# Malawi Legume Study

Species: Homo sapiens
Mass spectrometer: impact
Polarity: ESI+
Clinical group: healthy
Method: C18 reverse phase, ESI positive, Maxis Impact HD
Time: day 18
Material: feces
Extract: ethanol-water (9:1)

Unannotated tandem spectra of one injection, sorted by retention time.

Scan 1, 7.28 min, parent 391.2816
| peak_mz | relative abundance |
| :--- | :--- |
| 134.0243 | 56 |
| 139.0747 | 56 |
| 140.9651 | 76 |
| 142.9452 | 115 |
| 149.0218 | 67 |
| 157.0496 | 67 |
| 177.1591 | 56 |
| 359.1845 | 48 |
| 389.2566 | 303 |
| 391.2792 | 999 |

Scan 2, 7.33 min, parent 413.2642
| peak_mz | relative abundance |
| :--- | :--- |
| 123.0733 | 79 |
| 133.0080 | 89 |
| 133.0275 | 75 |
| 150.0384 | 75 |
| 151.0596 | 96 |
| 221.9480 | 154 |
| 325.2128 | 944 |
| 326.2099 | 209 |
| 393.9846 | 86 |
| 413.2644 | 999 |

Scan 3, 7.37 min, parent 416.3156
| peak_mz | relative abundance |
| :--- | :--- |
| 81.0717 | 104 |
| 326.2137 | 112 |
| 344.6822 | 50 |
| 366.2881 | 54 |
| 391.9925 | 52 |
| 395.2940 | 56 |
| 397.3940 | 54 |
| 414.2685 | 85 |
| 414.4202 | 54 |
| 416.3149 | 999 |

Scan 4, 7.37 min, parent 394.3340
| peak_mz | relative abundance |
| :--- | :--- |
| 85.0657 | 99 |
| 101.0616 | 76 |
| 156.0729 | 80 |
| 306.2804 | 999 |
| 307.2871 | 116 |
| 321.3347 | 71 |
| 324.2858 | 116 |
| 325.3076 | 66 |
| 363.2454 | 66 |
| 392.2888 | 116 |

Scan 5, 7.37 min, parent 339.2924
| peak_mz | relative abundance |
| :--- | :--- |
| 109.1017 | 64 |
| 136.9345 | 66 |
| 142.0245 | 62 |
| 164.9268 | 66 |
| 184.8877 | 57 |
| 243.2146 | 50 |
| 263.2337 | 50 |
| 275.1951 | 55 |
| 337.1082 | 999 |
| 339.2895 | 464 |

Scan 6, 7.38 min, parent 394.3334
| peak_mz | relative abundance |
| :--- | :--- |
| 88.0407 | 57 |
| 170.9644 | 43 |
| 182.1572 | 39 |
| 306.1013 | 48 |
| 306.2391 | 85 |
| 306.2823 | 999 |
| 307.2836 | 226 |
| 324.2917 | 364 |
| 325.2926 | 90 |
| 392.2803 | 68 |

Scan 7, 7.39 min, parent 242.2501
| peak_mz | relative abundance |
| :--- | :--- |
| 83.0865 | 111 |
| 84.0802 | 49 |
| 85.0992 | 66 |
| 123.1158 | 89 |
| 226.1262 | 59 |
| 242.2487 | 999 |

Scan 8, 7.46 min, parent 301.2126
| peak_mz | relative abundance |
| :--- | :--- |
| 83.0873 | 51 |
| 109.0987 | 55 |
| 124.1218 | 38 |
| 239.2376 | 91 |
| 240.2419 | 164 |
| 257.2480 | 63 |
| 258.2529 | 437 |
| 259.2549 | 111 |
| 276.2648 | 181 |
| 301.2138 | 999 |

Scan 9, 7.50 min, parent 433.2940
| peak_mz | relative abundance |
| :--- | :--- |
| 109.0972 | 42 |
| 123.1143 | 47 |
| 166.0929 | 55 |
| 167.0906 | 44 |
| 209.0811 | 47 |
| 218.0431 | 40 |
| 337.2695 | 44 |
| 397.3380 | 48 |
| 431.2755 | 42 |
| 433.2938 | 999 |

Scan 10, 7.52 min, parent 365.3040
| peak_mz | relative abundance |
| :--- | :--- |
| 163.0089 | 35 |
| 307.2735 | 31 |
| 336.3024 | 19 |
| 363.2877 | 216 |
| 363.3640 | 22 |
| 365.3026 | 999 |

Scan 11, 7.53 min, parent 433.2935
| peak_mz | relative abundance |
| :--- | :--- |
| 120.0790 | 252 |
| 166.0887 | 148 |
| 167.0922 | 108 |
| 181.0799 | 30 |
| 213.1848 | 40 |
| 350.1884 | 29 |
| 404.2245 | 29 |
| 431.1873 | 29 |
| 431.3325 | 44 |
| 433.2951 | 999 |

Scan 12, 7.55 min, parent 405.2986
| peak_mz | relative abundance |
| :--- | :--- |
| 120.0790 | 15 |
| 194.9701 | 19 |
| 203.1559 | 18 |
| 223.1156 | 16 |
| 303.2251 | 43 |
| 330.9661 | 19 |
| 339.2283 | 29 |
| 348.2345 | 16 |
| 380.2479 | 15 |
| 405.2997 | 999 |

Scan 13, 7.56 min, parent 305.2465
| peak_mz | relative abundance |
| :--- | :--- |
| 76.0196 | 53 |
| 111.1091 | 55 |
| 135.1089 | 53 |
| 145.0994 | 31 |
| 172.9043 | 43 |
| 193.0885 | 37 |
| 213.0891 | 43 |
| 305.2451 | 999 |

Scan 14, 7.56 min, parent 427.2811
| peak_mz | relative abundance |
| :--- | :--- |
| 85.0272 | 65 |
| 120.0847 | 24 |
| 147.0398 | 356 |
| 165.0500 | 41 |
| 166.0892 | 41 |
| 223.1308 | 20 |
| 311.0411 | 18 |
| 325.2123 | 400 |
| 326.2144 | 91 |
| 427.2820 | 999 |

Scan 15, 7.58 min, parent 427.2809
| peak_mz | relative abundance |
| :--- | :--- |
| 85.0257 | 21 |
| 120.0818 | 36 |
| 137.1366 | 24 |
| 147.0407 | 195 |
| 166.0862 | 43 |
| 325.1417 | 35 |
| 325.2155 | 377 |
| 326.2123 | 85 |
| 327.2253 | 23 |
| 427.2804 | 999 |

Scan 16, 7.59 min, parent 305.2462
| peak_mz | relative abundance |
| :--- | :--- |
| 113.0515 | 97 |
| 125.1349 | 88 |
| 180.0978 | 103 |
| 190.9871 | 77 |
| 212.2570 | 88 |
| 258.8647 | 56 |
| 280.8510 | 74 |
| 287.1619 | 56 |
| 305.2475 | 999 |

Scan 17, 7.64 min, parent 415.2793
| peak_mz | relative abundance |
| :--- | :--- |
| 133.0257 | 158 |
| 151.0774 | 86 |
| 158.0758 | 82 |
| 161.1357 | 99 |
| 237.1537 | 115 |
| 245.1499 | 135 |
| 327.2191 | 158 |
| 413.2714 | 99 |
| 413.3879 | 86 |
| 415.2821 | 999 |

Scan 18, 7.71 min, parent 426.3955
| peak_mz | relative abundance |
| :--- | :--- |
| 138.1311 | 169 |
| 145.0796 | 135 |
| 166.1240 | 171 |
| 184.1299 | 450 |
| 242.2825 | 245 |
| 243.2884 | 128 |
| 380.3866 | 140 |
| 408.3859 | 999 |
| 409.3841 | 202 |
| 426.3988 | 508 |

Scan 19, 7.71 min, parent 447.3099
| peak_mz | relative abundance |
| :--- | :--- |
| 80.9469 | 83 |
| 90.9783 | 106 |
| 190.1748 | 80 |
| 229.2440 | 113 |
| 237.1114 | 80 |
| 331.1852 | 83 |
| 432.2281 | 70 |
| 445.2208 | 93 |
| 445.2526 | 266 |
| 447.3040 | 999 |

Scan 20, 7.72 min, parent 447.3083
| peak_mz | relative abundance |
| :--- | :--- |
| 131.1017 | 51 |
| 137.1336 | 56 |
| 145.0883 | 49 |
| 166.0171 | 49 |
| 178.0095 | 44 |
| 444.3425 | 46 |
| 445.2415 | 101 |
| 445.2745 | 69 |
| 445.3116 | 131 |
| 447.3112 | 999 |

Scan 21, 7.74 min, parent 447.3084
| peak_mz | relative abundance |
| :--- | :--- |
| 155.0127 | 41 |
| 239.1153 | 38 |
| 280.8085 | 38 |
| 320.1756 | 41 |
| 365.2912 | 32 |
| 414.7247 | 36 |
| 425.3369 | 49 |
| 428.3651 | 47 |
| 445.2437 | 93 |
| 447.3085 | 999 |

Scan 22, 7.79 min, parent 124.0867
| peak_mz | relative abundance |
| :--- | :--- |
| 107.0484 | 15 |
| 124.0869 | 999 |

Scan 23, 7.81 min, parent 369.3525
| peak_mz | relative abundance |
| :--- | :--- |
| 95.0862 | 158 |
| 116.0761 | 148 |
| 151.1447 | 100 |
| 156.1212 | 110 |
| 201.1738 | 103 |
| 229.2065 | 134 |
| 294.1100 | 117 |
| 367.3453 | 209 |
| 367.6900 | 106 |
| 369.3542 | 999 |

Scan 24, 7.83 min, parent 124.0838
| peak_mz | relative abundance |
| :--- | :--- |
| 83.0586 | 83 |
| 110.0785 | 16 |
| 124.0871 | 999 |

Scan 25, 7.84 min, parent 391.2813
| peak_mz | relative abundance |
| :--- | :--- |
| 82.9464 | 112 |
| 95.0884 | 89 |
| 158.9621 | 70 |
| 226.9632 | 102 |
| 236.2343 | 94 |
| 264.8160 | 80 |
| 346.2462 | 72 |
| 378.0068 | 82 |
| 389.2525 | 326 |
| 391.2798 | 999 |

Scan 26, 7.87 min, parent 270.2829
| peak_mz | relative abundance |
| :--- | :--- |
| 80.9373 | 758 |
| 85.1006 | 999 |
| 239.1596 | 551 |
| 253.8646 | 586 |

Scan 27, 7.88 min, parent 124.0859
| peak_mz | relative abundance |
| :--- | :--- |
| 83.0585 | 25 |
| 115.9656 | 32 |
| 116.9672 | 37 |
| 124.0866 | 999 |

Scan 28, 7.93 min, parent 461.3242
| peak_mz | relative abundance |
| :--- | :--- |
| 80.9473 | 80 |
| 90.9789 | 96 |
| 177.0880 | 83 |
| 182.0062 | 80 |
| 194.2305 | 100 |
| 233.0834 | 96 |
| 355.3647 | 83 |
| 458.3488 | 96 |
| 459.2708 | 100 |
| 461.3253 | 999 |

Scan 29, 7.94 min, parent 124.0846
| peak_mz | relative abundance |
| :--- | :--- |
| 84.0538 | 16 |
| 96.0435 | 14 |
| 101.0630 | 15 |
| 124.0869 | 999 |

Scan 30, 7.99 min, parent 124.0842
| peak_mz | relative abundance |
| :--- | :--- |
| 83.0599 | 25 |
| 84.0440 | 16 |
| 115.9611 | 16 |
| 116.9715 | 14 |
| 124.0872 | 999 |

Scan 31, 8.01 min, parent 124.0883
| peak_mz | relative abundance |
| :--- | :--- |
| 84.0588 | 20 |
| 96.0438 | 16 |
| 124.0867 | 999 |

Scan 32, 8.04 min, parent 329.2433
| peak_mz | relative abundance |
| :--- | :--- |
| 75.0414 | 83 |
| 95.0832 | 137 |
| 100.1187 | 80 |
| 149.0611 | 156 |
| 248.2357 | 80 |
| 273.1343 | 131 |
| 286.2815 | 370 |
| 304.2924 | 169 |
| 327.3562 | 83 |
| 329.2415 | 999 |

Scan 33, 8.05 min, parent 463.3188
| peak_mz | relative abundance |
| :--- | :--- |
| 126.0859 | 47 |
| 153.9352 | 45 |
| 189.0064 | 68 |
| 293.1006 | 47 |
| 294.3187 | 53 |
| 392.2828 | 49 |
| 393.1557 | 47 |
| 399.0832 | 49 |
| 442.0373 | 51 |
| 463.3216 | 999 |

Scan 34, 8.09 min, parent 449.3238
| peak_mz | relative abundance |
| :--- | :--- |
| 80.9485 | 74 |
| 135.1181 | 82 |
| 151.0743 | 82 |
| 187.0389 | 141 |
| 229.1642 | 88 |
| 281.1419 | 106 |
| 422.7563 | 93 |
| 446.3108 | 82 |
| 447.2847 | 417 |
| 449.3222 | 999 |

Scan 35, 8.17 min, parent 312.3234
| peak_mz | relative abundance |
| :--- | :--- |
| 97.0643 | 84 |
| 134.0989 | 84 |
| 144.9923 | 90 |
| 149.1295 | 103 |
| 177.1615 | 77 |
| 181.0970 | 77 |
| 267.0666 | 126 |
| 277.2142 | 84 |
| 310.1476 | 113 |
| 312.3264 | 999 |

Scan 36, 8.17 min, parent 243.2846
| peak_mz | relative abundance |
| :--- | :--- |
| 85.1029 | 360 |
| 90.9791 | 410 |
| 121.0628 | 230 |
| 133.9741 | 230 |
| 184.8784 | 190 |
| 185.0724 | 250 |
| 202.9960 | 290 |
| 226.1774 | 220 |
| 243.2855 | 999 |

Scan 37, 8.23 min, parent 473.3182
| peak_mz | relative abundance |
| :--- | :--- |
| 173.0348 | 152 |
| 249.0675 | 648 |
| 250.0696 | 183 |
| 305.1321 | 682 |
| 361.1943 | 965 |
| 362.1962 | 403 |
| 417.2515 | 469 |
| 418.2666 | 205 |
| 471.3329 | 276 |
| 473.3206 | 999 |

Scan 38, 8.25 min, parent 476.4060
| peak_mz | relative abundance |
| :--- | :--- |
| 90.9764 | 60 |
| 107.9670 | 83 |
| 184.8920 | 138 |
| 219.1311 | 63 |
| 308.3346 | 58 |
| 337.1076 | 83 |
| 361.1858 | 100 |
| 417.2659 | 159 |
| 418.2587 | 104 |
| 476.4120 | 999 |

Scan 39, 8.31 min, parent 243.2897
| peak_mz | relative abundance |
| :--- | :--- |
| 85.1009 | 999 |
| 90.9680 | 320 |
| 106.1427 | 320 |
| 201.1263 | 320 |
| 230.8845 | 282 |

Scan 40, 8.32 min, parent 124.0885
| peak_mz | relative abundance |
| :--- | :--- |
| 83.0459 | 11 |
| 83.0596 | 9 |
| 84.0439 | 15 |
| 115.9556 | 8 |
| 122.0972 | 13 |
| 124.0862 | 999 |

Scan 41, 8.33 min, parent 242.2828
| peak_mz | relative abundance |
| :--- | :--- |
| 85.1012 | 81 |
| 101.0604 | 79 |
| 130.9550 | 115 |
| 155.0790 | 81 |
| 161.9634 | 56 |
| 162.0976 | 70 |
| 201.1118 | 48 |
| 207.1423 | 67 |
| 212.1106 | 76 |
| 242.2821 | 999 |

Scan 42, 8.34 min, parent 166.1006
| peak_mz | relative abundance |
| :--- | :--- |
| 83.0672 | 72 |
| 110.0668 | 65 |
| 124.0881 | 999 |
| 125.0732 | 170 |
| 125.0837 | 190 |
| 138.0285 | 52 |
| 138.1012 | 138 |
| 149.0229 | 72 |
| 164.1131 | 102 |
| 166.0980 | 740 |

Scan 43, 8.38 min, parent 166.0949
| peak_mz | relative abundance |
| :--- | :--- |
| 84.0314 | 110 |
| 85.0382 | 58 |
| 120.0829 | 73 |
| 124.0882 | 515 |
| 125.0742 | 110 |
| 125.0946 | 73 |
| 148.0517 | 110 |
| 149.0191 | 52 |
| 149.0914 | 67 |
| 166.0961 | 999 |

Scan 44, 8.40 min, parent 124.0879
| peak_mz | relative abundance |
| :--- | :--- |
| 83.0627 | 19 |
| 113.9680 | 9 |
| 124.0862 | 999 |

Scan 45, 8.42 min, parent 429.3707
| peak_mz | relative abundance |
| :--- | :--- |
| 80.9476 | 64 |
| 90.9764 | 86 |
| 97.1052 | 76 |
| 121.1029 | 60 |
| 184.8899 | 122 |
| 226.9471 | 148 |
| 253.8887 | 62 |
| 427.2938 | 221 |
| 427.3324 | 120 |
| 429.3746 | 999 |

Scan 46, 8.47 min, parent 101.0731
| peak_mz | relative abundance |
| :--- | :--- |
| 83.0849 | 46 |
| 93.0546 | 49 |
| 101.0710 | 999 |

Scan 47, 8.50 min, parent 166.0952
| peak_mz | relative abundance |
| :--- | :--- |
| 95.0571 | 56 |
| 107.0599 | 50 |
| 108.0612 | 44 |
| 119.9586 | 36 |
| 123.0916 | 42 |
| 124.0860 | 999 |
| 125.0899 | 98 |
| 139.0837 | 46 |
| 148.0933 | 90 |
| 166.0990 | 763 |

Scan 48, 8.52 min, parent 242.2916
| peak_mz | relative abundance |
| :--- | :--- |
| 85.1009 | 817 |
| 107.9668 | 575 |
| 120.0447 | 606 |
| 134.9692 | 999 |
| 181.0893 | 909 |
| 182.8954 | 727 |
| 225.1083 | 636 |

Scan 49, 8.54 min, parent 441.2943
| peak_mz | relative abundance |
| :--- | :--- |
| 85.1007 | 61 |
| 184.8871 | 106 |
| 189.0166 | 61 |
| 197.0782 | 81 |
| 240.0954 | 72 |
| 270.8410 | 89 |
| 290.8791 | 67 |
| 296.1635 | 67 |
| 318.9986 | 61 |
| 441.2991 | 999 |

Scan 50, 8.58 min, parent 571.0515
| peak_mz | relative abundance |
| :--- | :--- |
| 81.0283 | 92 |
| 117.0909 | 86 |
| 175.1357 | 128 |
| 186.1250 | 68 |
| 267.1782 | 78 |
| 315.2820 | 94 |
| 526.8747 | 76 |
| 568.5714 | 136 |
| 569.3197 | 92 |
| 571.0567 | 999 |

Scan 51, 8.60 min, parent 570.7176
| peak_mz | relative abundance |
| :--- | :--- |
| 117.0917 | 72 |
| 215.1496 | 38 |
| 248.0513 | 37 |
| 293.1439 | 35 |
| 298.9785 | 35 |
| 300.2906 | 39 |
| 311.2984 | 35 |
| 557.2986 | 34 |
| 568.5659 | 42 |
| 570.7191 | 999 |

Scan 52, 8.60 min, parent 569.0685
| peak_mz | relative abundance |
| :--- | :--- |
| 81.0330 | 999 |
| 117.0913 | 739 |
| 175.1329 | 584 |
| 186.1224 | 779 |
| 233.1742 | 428 |
| 270.2770 | 415 |
| 285.2774 | 571 |
| 291.2199 | 675 |
| 298.2751 | 415 |
| 310.3134 | 714 |

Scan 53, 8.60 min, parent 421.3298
| peak_mz | relative abundance |
| :--- | :--- |
| 85.0978 | 130 |
| 148.9834 | 66 |
| 149.0246 | 196 |
| 205.1190 | 64 |
| 226.9464 | 86 |
| 254.1026 | 79 |
| 264.1628 | 71 |
| 284.8135 | 61 |
| 405.3762 | 94 |
| 421.3271 | 999 |

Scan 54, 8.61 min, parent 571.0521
| peak_mz | relative abundance |
| :--- | :--- |
| 81.0299 | 45 |
| 117.0898 | 64 |
| 176.1420 | 32 |
| 186.1286 | 34 |
| 290.1404 | 29 |
| 300.2953 | 67 |
| 542.2178 | 40 |
| 568.5620 | 45 |
| 569.4680 | 40 |
| 571.0537 | 999 |

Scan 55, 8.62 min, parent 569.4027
| peak_mz | relative abundance |
| :--- | :--- |
| 81.0319 | 999 |
| 117.0912 | 906 |
| 184.8849 | 980 |
| 284.8213 | 777 |
| 300.2962 | 759 |
| 306.2096 | 759 |
| 444.3900 | 740 |
| 516.8989 | 703 |
| 548.3695 | 703 |
| 566.5535 | 888 |

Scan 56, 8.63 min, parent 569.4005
| peak_mz | relative abundance |
| :--- | :--- |
| 81.0313 | 999 |
| 117.0905 | 739 |
| 175.1341 | 640 |
| 264.2704 | 340 |
| 266.2766 | 410 |
| 273.1499 | 440 |
| 322.9856 | 320 |
| 497.3367 | 320 |
| 566.0466 | 479 |
| 566.5779 | 450 |

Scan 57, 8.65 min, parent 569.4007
| peak_mz | relative abundance |
| :--- | :--- |
| 133.1040 | 768 |
| 201.1212 | 538 |
| 244.1677 | 768 |
| 282.2823 | 645 |
| 284.8177 | 999 |
| 285.2701 | 507 |
| 352.8022 | 999 |
| 383.9429 | 538 |
| 400.2778 | 569 |
| 494.3387 | 522 |

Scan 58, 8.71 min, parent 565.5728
| peak_mz | relative abundance |
| :--- | :--- |
| 215.1442 | 155 |
| 226.9526 | 159 |
| 281.2963 | 500 |
| 282.2814 | 999 |
| 283.2751 | 163 |
| 309.3269 | 261 |
| 310.3093 | 685 |
| 311.3132 | 174 |
| 562.3704 | 182 |
| 563.3710 | 511 |

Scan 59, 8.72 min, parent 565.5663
| peak_mz | relative abundance |
| :--- | :--- |
| 186.1228 | 146 |
| 273.1988 | 87 |
| 281.3059 | 104 |
| 282.2797 | 999 |
| 299.3091 | 142 |
| 310.3119 | 364 |
| 327.3270 | 159 |
| 562.3382 | 127 |
| 563.3751 | 127 |
| 565.5609 | 576 |

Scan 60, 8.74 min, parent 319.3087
| peak_mz | relative abundance |
| :--- | :--- |
| 123.0906 | 149 |
| 150.9294 | 52 |
| 165.1417 | 81 |
| 172.9739 | 55 |
| 177.1685 | 94 |
| 184.8869 | 168 |
| 289.9600 | 66 |
| 304.2863 | 55 |
| 305.2799 | 63 |
| 319.3120 | 999 |

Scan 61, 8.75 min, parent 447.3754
| peak_mz | relative abundance |
| :--- | :--- |
| 80.9451 | 276 |
| 155.0065 | 264 |
| 212.0853 | 333 |
| 232.8967 | 321 |
| 243.9427 | 264 |
| 310.1321 | 264 |
| 444.8533 | 253 |
| 445.2661 | 999 |
| 445.3140 | 264 |
| 445.3475 | 344 |

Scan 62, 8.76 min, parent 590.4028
| peak_mz | relative abundance |
| :--- | :--- |
| 175.1325 | 27 |
| 184.8854 | 33 |
| 186.1243 | 79 |
| 233.1752 | 27 |
| 247.8338 | 52 |
| 420.7997 | 26 |
| 587.5491 | 663 |
| 588.5529 | 352 |
| 588.8875 | 27 |
| 590.4015 | 999 |

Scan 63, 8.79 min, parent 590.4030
| peak_mz | relative abundance |
| :--- | :--- |
| 117.0890 | 29 |
| 157.1027 | 32 |
| 175.1319 | 50 |
| 184.8887 | 32 |
| 244.1619 | 31 |
| 563.3759 | 29 |
| 576.5702 | 40 |
| 587.5518 | 723 |
| 588.5490 | 464 |
| 590.4000 | 999 |

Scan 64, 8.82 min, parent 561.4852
| peak_mz | relative abundance |
| :--- | :--- |
| 184.8871 | 134 |
| 263.2365 | 172 |
| 279.2305 | 197 |
| 281.2968 | 237 |
| 282.2804 | 819 |
| 299.3028 | 201 |
| 309.3273 | 268 |
| 310.3120 | 999 |
| 559.5193 | 204 |
| 561.4797 | 131 |

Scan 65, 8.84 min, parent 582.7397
| peak_mz | relative abundance |
| :--- | :--- |
| 81.0308 | 448 |
| 97.1023 | 820 |
| 117.0874 | 381 |
| 175.1325 | 358 |
| 245.2276 | 358 |
| 263.2343 | 999 |
| 279.2315 | 761 |
| 280.2375 | 511 |
| 281.2472 | 560 |
| 282.2526 | 390 |

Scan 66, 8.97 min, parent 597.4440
| peak_mz | relative abundance |
| :--- | :--- |
| 117.0928 | 483 |
| 175.1357 | 388 |
| 186.1234 | 273 |
| 233.1770 | 250 |
| 236.2385 | 706 |
| 264.2685 | 796 |
| 558.5553 | 238 |
| 576.5765 | 999 |
| 577.5782 | 436 |
| 597.4446 | 846 |

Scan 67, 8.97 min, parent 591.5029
| peak_mz | relative abundance |
| :--- | :--- |
| 117.0931 | 78 |
| 236.2372 | 230 |
| 264.2685 | 358 |
| 282.2747 | 100 |
| 576.5751 | 241 |
| 588.5495 | 999 |
| 589.3979 | 78 |
| 589.5567 | 344 |
| 589.7347 | 84 |
| 591.5016 | 115 |

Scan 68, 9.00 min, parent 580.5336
| peak_mz | relative abundance |
| :--- | :--- |
| 252.2538 | 170 |
| 265.2794 | 142 |
| 282.2776 | 319 |
| 283.2781 | 152 |
| 562.5205 | 460 |
| 563.5331 | 215 |
| 577.4791 | 336 |
| 578.4828 | 220 |
| 578.6619 | 223 |
| 580.5365 | 999 |

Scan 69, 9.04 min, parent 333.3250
| peak_mz | relative abundance |
| :--- | :--- |
| 122.0837 | 56 |
| 123.0931 | 149 |
| 135.0923 | 48 |
| 177.1358 | 34 |
| 184.8891 | 38 |
| 186.0925 | 42 |
| 213.9797 | 35 |
| 240.2705 | 66 |
| 331.2040 | 91 |
| 333.3250 | 999 |

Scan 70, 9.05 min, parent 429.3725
| peak_mz | relative abundance |
| :--- | :--- |
| 149.0941 | 132 |
| 151.0749 | 160 |
| 163.1178 | 170 |
| 165.0942 | 243 |
| 177.0953 | 200 |
| 190.9040 | 122 |
| 191.1063 | 165 |
| 226.9501 | 122 |
| 427.3008 | 205 |
| 429.3769 | 999 |

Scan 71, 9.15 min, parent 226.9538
| peak_mz | relative abundance |
| :--- | :--- |
| 86.0483 | 99 |
| 90.9770 | 999 |
| 107.9772 | 158 |
| 116.9676 | 74 |
| 125.0672 | 78 |
| 126.9362 | 87 |
| 158.9641 | 559 |
| 159.9458 | 93 |
| 201.9683 | 68 |
| 202.9812 | 68 |

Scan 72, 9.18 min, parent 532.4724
| peak_mz | relative abundance |
| :--- | :--- |
| 101.0677 | 52 |
| 105.0014 | 52 |
| 163.0731 | 49 |
| 226.9115 | 62 |
| 226.9510 | 385 |
| 307.1587 | 56 |
| 345.1740 | 52 |
| 393.1840 | 51 |
| 529.4013 | 67 |
| 532.4736 | 999 |

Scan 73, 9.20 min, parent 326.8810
| peak_mz | relative abundance |
| :--- | :--- |
| 90.9750 | 999 |
| 98.0974 | 71 |
| 131.0838 | 57 |
| 158.9667 | 305 |
| 228.1656 | 99 |
| 233.8909 | 54 |
| 238.8847 | 54 |
| 261.9034 | 118 |
| 279.9133 | 90 |
| 284.9142 | 61 |

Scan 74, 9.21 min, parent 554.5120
| peak_mz | relative abundance |
| :--- | :--- |
| 198.2224 | 76 |
| 264.2681 | 134 |
| 282.2812 | 334 |
| 536.5020 | 302 |
| 537.5059 | 190 |
| 538.5213 | 91 |
| 551.5486 | 94 |
| 551.6315 | 999 |
| 552.6328 | 509 |
| 554.5096 | 536 |

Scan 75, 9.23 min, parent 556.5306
| peak_mz | relative abundance |
| :--- | :--- |
| 266.2822 | 86 |
| 311.2892 | 113 |
| 520.5022 | 118 |
| 536.5096 | 289 |
| 537.5075 | 140 |
| 538.5215 | 394 |
| 539.5217 | 115 |
| 553.3370 | 167 |
| 554.5125 | 299 |
| 556.5331 | 999 |

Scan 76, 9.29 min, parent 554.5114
| peak_mz | relative abundance |
| :--- | :--- |
| 216.9226 | 107 |
| 268.3010 | 85 |
| 284.2973 | 85 |
| 295.2258 | 79 |
| 299.3489 | 92 |
| 536.5049 | 260 |
| 537.5056 | 112 |
| 551.6318 | 999 |
| 552.6335 | 226 |
| 554.5182 | 583 |

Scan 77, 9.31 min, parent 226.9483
| peak_mz | relative abundance |
| :--- | :--- |
| 90.9760 | 999 |
| 91.9770 | 96 |
| 117.9801 | 63 |
| 118.9819 | 48 |
| 119.9692 | 51 |
| 127.9747 | 72 |
| 143.9611 | 129 |
| 153.0064 | 84 |
| 158.9641 | 543 |
| 202.0364 | 99 |

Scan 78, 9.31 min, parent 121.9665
| peak_mz | relative abundance |
| :--- | :--- |
| 120.9847 | 160 |
| 121.9379 | 154 |
| 121.9659 | 999 |
| 122.0970 | 752 |

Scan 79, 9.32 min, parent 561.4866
| peak_mz | relative abundance |
| :--- | :--- |
| 158.9606 | 67 |
| 226.9473 | 92 |
| 264.2702 | 466 |
| 265.2726 | 138 |
| 282.2817 | 143 |
| 544.5021 | 310 |
| 545.5225 | 153 |
| 559.3831 | 203 |
| 559.5151 | 307 |
| 561.4894 | 999 |

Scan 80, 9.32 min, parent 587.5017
| peak_mz | relative abundance |
| :--- | :--- |
| 149.1355 | 74 |
| 199.0482 | 72 |
| 216.9158 | 115 |
| 305.0332 | 95 |
| 504.7775 | 74 |
| 567.8484 | 90 |
| 584.4620 | 133 |
| 584.5062 | 702 |
| 585.4832 | 358 |
| 587.5057 | 999 |

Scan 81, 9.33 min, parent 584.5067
| peak_mz | relative abundance |
| :--- | :--- |
| 247.2362 | 125 |
| 266.2496 | 109 |
| 283.2433 | 191 |
| 311.2643 | 152 |
| 581.2720 | 164 |
| 581.4619 | 182 |
| 582.3738 | 480 |
| 582.4686 | 203 |
| 582.8729 | 325 |
| 584.5081 | 999 |

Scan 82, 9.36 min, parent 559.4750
| peak_mz | relative abundance |
| :--- | :--- |
| 226.9538 | 279 |
| 252.2695 | 248 |
| 264.2677 | 999 |
| 279.2341 | 435 |
| 300.2927 | 243 |
| 538.5222 | 469 |
| 539.5194 | 441 |
| 544.5085 | 435 |
| 556.5239 | 449 |
| 557.5339 | 480 |

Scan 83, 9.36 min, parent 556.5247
| peak_mz | relative abundance |
| :--- | :--- |
| 264.2707 | 596 |
| 279.2343 | 323 |
| 282.2841 | 380 |
| 300.2922 | 279 |
| 520.5074 | 342 |
| 536.4999 | 327 |
| 538.5156 | 526 |
| 539.5229 | 371 |
| 554.3536 | 276 |
| 556.5289 | 999 |

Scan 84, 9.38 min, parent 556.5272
| peak_mz | relative abundance |
| :--- | :--- |
| 252.2680 | 200 |
| 264.2682 | 999 |
| 265.2738 | 226 |
| 282.2820 | 222 |
| 284.2815 | 59 |
| 318.2983 | 69 |
| 536.5045 | 540 |
| 537.5135 | 200 |
| 538.5133 | 137 |
| 556.5333 | 488 |

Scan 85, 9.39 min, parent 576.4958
| peak_mz | relative abundance |
| :--- | :--- |
| 81.0711 | 65 |
| 99.0785 | 70 |
| 229.1465 | 75 |
| 404.9738 | 67 |
| 540.2361 | 90 |
| 573.4280 | 77 |
| 574.3697 | 115 |
| 574.4988 | 77 |
| 574.8923 | 92 |
| 576.5005 | 999 |

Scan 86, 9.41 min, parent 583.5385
| peak_mz | relative abundance |
| :--- | :--- |
| 149.1305 | 58 |
| 167.1452 | 68 |
| 185.1568 | 58 |
| 247.2439 | 138 |
| 265.2507 | 425 |
| 283.2627 | 999 |
| 284.2694 | 137 |
| 529.4991 | 68 |
| 547.5079 | 65 |
| 581.4540 | 58 |

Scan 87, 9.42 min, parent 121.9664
| peak_mz | relative abundance |
| :--- | :--- |
| 115.4276 | 140 |
| 121.9665 | 999 |

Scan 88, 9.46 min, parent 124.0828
| peak_mz | relative abundance |
| :--- | :--- |
| 82.0649 | 6 |
| 83.0610 | 9 |
| 107.0608 | 10 |
| 124.0863 | 999 |

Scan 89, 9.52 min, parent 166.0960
| peak_mz | relative abundance |
| :--- | :--- |
| 83.0614 | 123 |
| 84.0269 | 31 |
| 84.0447 | 36 |
| 124.0874 | 999 |
| 125.0696 | 30 |
| 125.0875 | 99 |
| 166.0989 | 923 |

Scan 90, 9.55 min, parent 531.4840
| peak_mz | relative abundance |
| :--- | :--- |
| 202.8553 | 50 |
| 226.9519 | 317 |
| 269.1406 | 54 |
| 362.9121 | 87 |
| 395.2256 | 58 |
| 418.8042 | 54 |
| 421.1829 | 52 |
| 529.2358 | 66 |
| 529.5479 | 79 |
| 531.4855 | 999 |

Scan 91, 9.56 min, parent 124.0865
| peak_mz | relative abundance |
| :--- | :--- |
| 83.0600 | 15 |
| 124.0867 | 999 |

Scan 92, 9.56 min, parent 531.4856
| peak_mz | relative abundance |
| :--- | :--- |
| 158.9583 | 31 |
| 165.0503 | 29 |
| 196.2250 | 38 |
| 226.9515 | 146 |
| 292.2279 | 25 |
| 317.1489 | 24 |
| 352.8019 | 44 |
| 360.9961 | 27 |
| 486.9648 | 34 |
| 531.4854 | 999 |

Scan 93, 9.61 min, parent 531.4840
| peak_mz | relative abundance |
| :--- | :--- |
| 90.9762 | 57 |
| 158.9654 | 98 |
| 184.8920 | 39 |
| 201.9612 | 26 |
| 226.9527 | 150 |
| 233.0640 | 22 |
| 298.9713 | 32 |
| 379.2646 | 24 |
| 529.5518 | 25 |
| 531.4873 | 999 |

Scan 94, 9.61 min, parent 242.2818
| peak_mz | relative abundance |
| :--- | :--- |
| 90.9767 | 72 |
| 113.1305 | 48 |
| 158.9546 | 45 |
| 201.0258 | 72 |
| 242.2850 | 999 |

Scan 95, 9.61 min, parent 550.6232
| peak_mz | relative abundance |
| :--- | :--- |
| 226.9397 | 14 |
| 273.1796 | 39 |
| 296.3302 | 16 |
| 298.3452 | 104 |
| 299.3377 | 16 |
| 325.2109 | 50 |
| 339.8139 | 18 |
| 547.5116 | 15 |
| 548.4999 | 23 |
| 550.6287 | 999 |

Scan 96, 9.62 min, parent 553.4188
| peak_mz | relative abundance |
| :--- | :--- |
| 273.1709 | 62 |
| 298.3476 | 77 |
| 325.2081 | 90 |
| 550.6295 | 999 |
| 551.6321 | 443 |
| 553.4235 | 216 |

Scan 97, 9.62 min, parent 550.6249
| peak_mz | relative abundance |
| :--- | :--- |
| 158.9702 | 12 |
| 226.9514 | 25 |
| 273.1830 | 29 |
| 298.3425 | 91 |
| 299.3534 | 14 |
| 325.2095 | 44 |
| 405.2224 | 13 |
| 530.2849 | 14 |
| 530.6027 | 13 |
| 550.6266 | 999 |

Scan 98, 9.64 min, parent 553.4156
| peak_mz | relative abundance |
| :--- | :--- |
| 298.3473 | 158 |
| 299.3500 | 32 |
| 325.2195 | 38 |
| 538.5151 | 31 |
| 550.5561 | 40 |
| 550.6292 | 999 |
| 551.6301 | 597 |
| 553.4201 | 117 |

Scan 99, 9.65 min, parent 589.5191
| peak_mz | relative abundance |
| :--- | :--- |
| 199.1717 | 82 |
| 263.2342 | 103 |
| 309.2753 | 172 |
| 311.2950 | 212 |
| 331.2599 | 122 |
| 420.7817 | 69 |
| 515.2724 | 69 |
| 553.4128 | 78 |
| 587.4026 | 71 |
| 587.5491 | 999 |

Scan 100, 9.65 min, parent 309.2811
| peak_mz | relative abundance |
| :--- | :--- |
| 132.9894 | 829 |
| 135.0770 | 609 |
| 163.1494 | 999 |
| 172.9842 | 877 |
| 195.9711 | 609 |
| 214.0429 | 706 |
| 226.9605 | 682 |
| 276.1215 | 585 |
| 307.1692 | 877 |
| 309.2795 | 780 |
